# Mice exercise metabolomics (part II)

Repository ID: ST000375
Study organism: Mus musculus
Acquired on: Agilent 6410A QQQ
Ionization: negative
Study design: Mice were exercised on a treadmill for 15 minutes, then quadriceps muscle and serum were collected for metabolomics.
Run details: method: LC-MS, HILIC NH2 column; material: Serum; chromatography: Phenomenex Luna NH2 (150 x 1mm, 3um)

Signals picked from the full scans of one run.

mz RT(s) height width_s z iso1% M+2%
967.516 211 2.4e3 21 1 48 87
362.237 211 1.5e3 14 - - -
335.299 211 1.1e3 6 - - -
323.171 212 1.8e3 12 1 22 -
243.067 212 1.3e3 11 - - -
275.169 212 1.2e3 14 - - -
525.379 212 1.2e3 14 - - -
971.524 212 9.1e2 20 1 38 -
333.279 213 2.2e3 15 1 31 -
357.279 213 2.2e3 12 1 25 -
369.299 213 1.1e3 8 - - -
367.351 213 8.0e2 12 - - -
923.563 214 1.2e3 17 1 67 -
313.236 214 1.2e3 8 - - -
121.030 214 1.2e3 17 - - -
945.513 216 3.0e3 38 - - -
915.584 216 1.7e3 17 - - -
85.030 216 1.0e3 36 - - -
983.489 216 8.5e2 21 - - -
319.243 217 1.1e3 6 - - -
322.167 217 8.3e2 9 - - -
367.231 218 1.6e3 8 - - -
899.566 219 3.0e3 19 - - -
485.347 219 1.5e3 16 1 43 -
143.036 219 1.5e3 24 - - -
366.217 220 1.5e3 9 - - -
901.571 220 1.1e3 18 - - -
309.157 221 1.2e3 11 - - -
129.091 222 9.7e2 63 - - -
295.264 223 3.5e3 17 1 29 -
319.238 223 2.0e3 8 - - -
897.551 223 1.8e3 18 - - -
900.569 223 1.6e3 20 - - -
946.515 223 1.4e3 36 - - -
326.192 223 1.2e3 13 - - -
507.300 224 1.8e3 13 1 47 -
895.537 224 1.6e3 18 1 60 -
463.324 224 1.3e3 16 1 30 -
944.512 225 3.0e3 34 - - -
961.485 225 1.1e3 37 1 51 -
